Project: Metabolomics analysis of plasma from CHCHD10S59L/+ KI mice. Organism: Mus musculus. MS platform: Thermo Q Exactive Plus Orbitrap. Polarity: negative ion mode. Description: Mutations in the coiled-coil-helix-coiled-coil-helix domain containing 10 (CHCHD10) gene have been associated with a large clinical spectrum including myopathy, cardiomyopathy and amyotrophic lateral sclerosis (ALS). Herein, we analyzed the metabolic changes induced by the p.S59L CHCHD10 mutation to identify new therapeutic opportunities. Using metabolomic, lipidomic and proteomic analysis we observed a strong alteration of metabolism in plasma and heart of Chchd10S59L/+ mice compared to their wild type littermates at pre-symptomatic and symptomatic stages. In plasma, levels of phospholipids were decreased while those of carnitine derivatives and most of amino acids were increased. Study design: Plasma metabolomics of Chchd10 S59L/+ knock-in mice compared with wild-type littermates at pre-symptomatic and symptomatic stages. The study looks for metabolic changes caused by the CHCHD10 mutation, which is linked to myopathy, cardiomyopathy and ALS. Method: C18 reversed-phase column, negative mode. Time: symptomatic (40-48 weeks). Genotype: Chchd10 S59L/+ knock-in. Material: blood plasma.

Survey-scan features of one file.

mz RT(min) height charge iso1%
119.034 8.07 3.7e5 - -
118.926 8.07 3.1e5 - -
414.236 8.07 1.4e5 - -
165.055 8.11 2.5e5 1 10
149.024 8.11 1.7e5 - -
158.081 8.11 8.5e5 1 8
117.918 8.11 3.2e5 - -
79.956 8.11 1.5e5 - -
231.078 8.12 5.6e5 1 16
118.926 8.13 3.6e5 - -
279.990 8.15 8.6e5 1 11
190.051 8.15 2.4e5 - -
317.076 8.15 2.0e5 - -
79.956 8.15 2.0e5 - -
110.975 8.16 5.4e5 - -
144.045 8.16 1.4e5 - -
210.994 8.17 1.8e5 - -
215.092 8.18 2.6e5 - -
361.118 8.18 2.0e5 1 18
79.956 8.19 1.7e5 - -
269.115 8.20 2.3e5 1 16
287.125 8.20 5.4e5 - -
216.124 8.21 1.5e5 - -
339.166 8.22 3.9e5 1 16
255.088 8.22 5.8e5 1 13
273.092 8.23 2.5e5 1 12
261.008 8.25 1.9e5 - -
117.918 8.25 3.4e5 - -
61.987 8.27 3.2e5 - -
230.013 8.27 1.6e5 - -
241.120 8.28 3.2e5 - -
174.055 8.29 2.9e5 - -
322.133 8.29 2.5e5 1 16
118.926 8.29 3.3e5 - -
137.023 8.31 2.0e5 - -
325.093 8.31 1.7e5 1 17
188.035 8.33 1.5e5 - -
219.951 8.33 1.6e5 - -
240.136 8.34 2.5e5 1 14
275.024 8.36 4.0e5 - -
127.075 8.36 1.6e5 - -
240.085 8.37 1.8e5 - -
363.121 8.37 3.2e5 1 19
130.086 8.37 1.8e5 - -
185.081 8.38 2.7e5 - -
119.034 8.42 4.0e5 - -
129.055 8.42 3.2e5 - -
165.055 8.42 1.9e5 - -
233.043 8.42 2.3e5 - -
119.049 8.43 1.5e5 - -
163.039 8.43 2.5e5 1 10
61.987 8.44 3.0e5 - -
138.019 8.44 8.2e5 1 8
829.846 8.45 5.3e5 2 74
830.849 8.46 1.9e5 - -
215.092 8.47 4.2e5 1 13
201.113 8.48 1.8e5 - -
215.104 8.49 2.6e5 - -
113.023 8.49 2.2e5 - -
237.086 8.49 1.9e5 - -
118.926 8.49 3.6e5 - -
261.135 8.51 2.4e5 1 11
217.108 8.51 1.9e5 - -
315.157 8.51 1.5e5 - -
203.092 8.52 6.5e5 1 12
192.066 8.52 4.7e5 - -
208.061 8.53 7.5e5 1 12
231.087 8.54 1.7e5 - -
245.013 8.55 1.8e5 - -
230.057 8.55 1.4e5 - -
118.926 8.55 3.0e5 - -
247.119 8.55 2.0e5 1 14
308.073 8.55 1.6e5 - -
302.056 8.55 1.6e5 - -
187.097 8.56 4.3e5 1 12
182.082 8.56 3.1e5 1 14
219.030 8.56 2.9e5 - -
283.130 8.58 4.5e5 1 15
383.193 8.59 3.0e5 1 18
768.331 8.59 1.6e5 2 97
118.926 8.59 3.3e5 - -
429.083 8.59 1.4e5 - -
289.094 8.61 1.7e5 - -
399.118 8.62 1.4e5 - -
377.136 8.62 7.3e5 1 20
231.078 8.63 3.2e5 - -
101.023 8.63 3.1e5 - -
187.110 8.63 1.5e5 - -
217.072 8.64 4.4e5 1 12
208.095 8.64 2.7e5 - -
244.072 8.64 2.7e5 - -
331.037 8.64 2.4e5 - -
165.055 8.64 6.4e5 1 11
322.089 8.64 5.6e5 - -
125.096 8.64 4.7e5 1 13
286.039 8.64 3.6e5 - -
316.072 8.64 3.3e5 1 16
200.129 8.64 2.3e5 1 12
377.042 8.64 2.1e5 - -
270.067 8.64 2.0e5 - -
